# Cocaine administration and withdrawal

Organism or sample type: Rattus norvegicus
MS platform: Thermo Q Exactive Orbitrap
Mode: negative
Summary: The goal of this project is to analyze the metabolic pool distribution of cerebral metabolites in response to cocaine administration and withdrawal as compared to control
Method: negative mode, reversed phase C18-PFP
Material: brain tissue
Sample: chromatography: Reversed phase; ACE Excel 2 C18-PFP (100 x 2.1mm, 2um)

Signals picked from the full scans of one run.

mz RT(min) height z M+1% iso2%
583.4 5.22 9.7e3 - - -
840.0 5.22 9.5e3 - - -
718.6 5.22 9.0e3 - - -
938.5 5.22 7.8e3 - - -
638.1 5.22 7.8e3 - - -
968.2 5.22 6.0e3 - - -
595.4 5.22 5.8e3 - - -
845.1 5.23 3.2e4 1 86 -
307.2 5.23 2.7e4 - - -
381.0 5.23 2.1e4 - - -
909.8 5.23 1.8e4 - - -
356.4 5.23 1.5e4 - - -
836.1 5.23 1.3e4 1 82 -
852.3 5.23 1.3e4 1 58 -
457.4 5.23 1.2e4 - - -
358.4 5.23 1.1e4 - - -
477.3 5.23 1.1e4 - - -
826.6 5.23 1.1e4 - - -
741.6 5.23 1.1e4 - - -
382.1 5.23 1.0e4 - - -
795.1 5.23 8.5e3 - - -
618.7 5.23 8.1e3 - - -
689.1 5.23 6.5e3 - - -
201.1 5.23 6.1e3 - - -
286.4 5.23 3.5e4 - - -
439.3 5.23 3.3e4 - - -
392.7 5.23 2.7e4 - - -
435.3 5.23 2.6e4 1 42 -
516.8 5.23 2.6e4 - - -
485.5 5.23 1.6e4 - - -
799.8 5.23 1.2e4 - - -
425.3 5.23 1.2e4 - - -
433.3 5.23 1.1e4 - - -
897.5 5.23 1.1e4 - - -
868.0 5.23 1.1e4 - - -
936.5 5.23 9.2e3 - - -
635.5 5.23 8.6e3 - - -
769.1 5.23 8.5e3 - - -
310.5 5.23 8.2e3 - - -
924.7 5.23 8.2e3 - - -
939.3 5.23 8.0e3 - - -
790.3 5.23 7.6e3 - - -
637.6 5.23 7.6e3 - - -
509.7 5.23 6.6e3 - - -
828.3 5.23 6.5e3 - - -
918.6 5.23 6.3e3 1 66 -
870.4 5.24 3.3e4 - - -
238.3 5.24 2.7e4 - - -
658.7 5.24 2.1e4 - - -
914.3 5.24 2.0e4 1 92 -
415.3 5.24 1.9e4 - - -
365.1 5.24 1.9e4 - - -
869.4 5.24 1.8e4 - - -
956.6 5.24 1.6e4 - - -
560.7 5.24 1.6e4 - - -
526.4 5.24 1.5e4 - - -
783.8 5.24 1.5e4 - - -
372.3 5.24 1.4e4 - - -
460.3 5.24 1.3e4 - - -
727.6 5.24 1.3e4 - - -
406.4 5.24 1.2e4 - - -
908.4 5.24 1.2e4 - - -
905.8 5.24 1.1e4 - - -
522.3 5.24 8.7e3 - - -
613.4 5.24 7.9e3 - - -
547.5 5.24 7.7e3 - - -
698.4 5.24 7.7e3 - - -
390.2 5.24 7.4e3 - - -
868.5 5.24 7.3e3 - - -
694.8 5.24 6.7e3 - - -
714.3 5.24 5.7e3 - - -
463.3 5.25 3.6e4 - - -
851.3 5.25 2.8e4 - - -
940.5 5.25 1.9e4 - - -
565.3 5.25 1.7e4 - - -
792.5 5.25 1.7e4 - - -
934.0 5.25 1.7e4 1 54 -
716.6 5.25 1.6e4 - - -
449.2 5.25 1.4e4 - - -
662.8 5.25 1.4e4 - - -
305.3 5.25 1.3e4 - - -
137.0 5.25 1.1e4 - - -
511.3 5.25 1.0e4 - - -
478.2 5.25 9.2e3 - - -
556.3 5.25 8.6e3 - - -
352.3 5.25 8.6e3 - - -
165.1 5.25 7.7e3 - - -
362.4 5.25 7.6e3 - - -
628.9 5.25 7.6e3 - - -
161.0 5.25 7.3e3 - - -
589.3 5.25 5.8e3 - - -
293.2 5.25 3.6e4 - - -
865.3 5.25 1.8e4 - - -
825.6 5.25 1.5e4 - - -
882.2 5.25 1.5e4 - - -
780.7 5.25 1.5e4 - - -
341.3 5.25 1.4e4 - - -
829.6 5.25 1.4e4 - - -
794.5 5.25 1.3e4 - - -
631.5 5.25 1.3e4 - - -
905.1 5.25 1.3e4 1 79 -
756.9 5.25 1.2e4 - - -
917.2 5.25 1.1e4 - - -
659.3 5.25 1.1e4 - - -
438.5 5.25 1.0e4 - - -
912.4 5.25 1.0e4 - - -
621.8 5.25 9.1e3 - - -
388.8 5.25 8.5e3 - - -
639.3 5.25 8.0e3 - - -
961.1 5.25 5.8e3 - - -
857.3 5.26 3.8e4 - - -
931.1 5.26 3.7e4 - - -
411.4 5.26 1.3e4 - - -
798.7 5.26 1.2e4 - - -
519.6 5.26 1.2e4 - - -
611.2 5.26 1.2e4 - - -
429.3 5.26 1.1e4 - - -
745.0 5.26 1.1e4 - - -
476.8 5.26 9.1e3 - - -
970.5 5.26 9.1e3 - - -
772.7 5.26 7.1e3 - - -
979.3 5.26 6.2e3 - - -
510.3 5.26 5.5e3 - - -
707.4 5.26 5.3e3 - - -
959.0 5.27 1.5e4 - - -
230.2 5.27 9.8e3 - - -
369.4 5.27 6.2e3 - - -
800.7 5.27 6.1e3 - - -
607.3 5.27 5.3e3 - - -
818.5 5.27 2.1e4 - - -
284.3 5.27 1.9e4 - - -
855.3 5.27 1.6e4 - - -
903.4 5.27 1.6e4 - - -
826.0 5.27 1.2e4 - - -
806.7 5.27 1.1e4 - - -
354.8 5.27 1.1e4 - - -
909.0 5.27 8.4e3 - - -
731.7 5.27 8.0e3 - - -
642.6 5.27 7.5e3 - - -
976.3 5.27 7.5e3 - - -
524.4 5.27 6.3e3 - - -
843.6 5.27 5.4e3 - - -
721.0 5.27 5.3e3 - - -
287.3 5.28 3.5e4 1 17 -
383.0 5.28 2.7e4 - - -
372.8 5.28 2.6e4 - - -
901.3 5.28 2.5e4 - - -
877.3 5.28 2.4e4 - - -
296.4 5.28 2.2e4 - - -
395.2 5.28 2.0e4 - - -
324.4 5.28 1.9e4 - - -
898.4 5.28 1.7e4 - - -
727.8 5.28 1.7e4 - - -
309.3 5.28 1.5e4 - - -
264.3 5.28 1.5e4 - - -
927.4 5.28 1.1e4 - - -
897.0 5.28 1.1e4 - - -
490.6 5.28 1.1e4 - - -
917.9 5.28 7.7e3 - - -
356.8 5.28 6.1e3 - - -
890.2 5.29 3.2e4 - - -
542.2 5.29 2.2e4 - - -
394.8 5.29 2.2e4 - - -
836.4 5.29 1.5e4 - - -
638.9 5.29 1.4e4 - - -
702.6 5.29 1.4e4 - - -
323.3 5.29 1.4e4 - - -
503.0 5.29 1.3e4 - - -
113.0 5.29 1.3e4 - - -
543.2 5.29 1.3e4 1 27 -
129.0 5.29 1.3e4 - - -
785.3 5.29 1.2e4 - - -
903.7 5.29 1.0e4 - - -
842.0 5.29 8.5e3 - - -
648.5 5.29 8.2e3 - - -
527.3 5.29 7.7e3 - - -
942.1 5.29 6.2e3 - - -
308.3 5.29 6.0e3 - - -
421.3 5.29 3.0e4 1 35 -
634.7 5.29 1.2e4 - - -
408.8 5.29 8.5e3 - - -
675.4 5.29 6.2e3 - - -
518.4 5.30 3.6e4 - - -
470.3 5.30 3.3e4 1 49 -
885.5 5.30 1.9e4 - - -
298.2 5.30 1.7e4 - - -
726.7 5.30 1.3e4 - - -
698.8 5.30 1.3e4 - - -
450.4 5.30 1.2e4 - - -
831.5 5.30 1.9e4 - - -
285.2 5.30 1.6e4 - - -
529.3 5.30 1.6e4 - - -
343.3 5.30 1.4e4 - - -
794.4 5.30 1.4e4 - - -
93.1 5.30 1.3e4 - - -
954.7 5.30 1.2e4 - - -
427.3 5.30 1.1e4 - - -
219.2 5.30 1.1e4 - - -
880.8 5.30 7.7e3 - - -
347.3 5.31 3.7e4 - - -
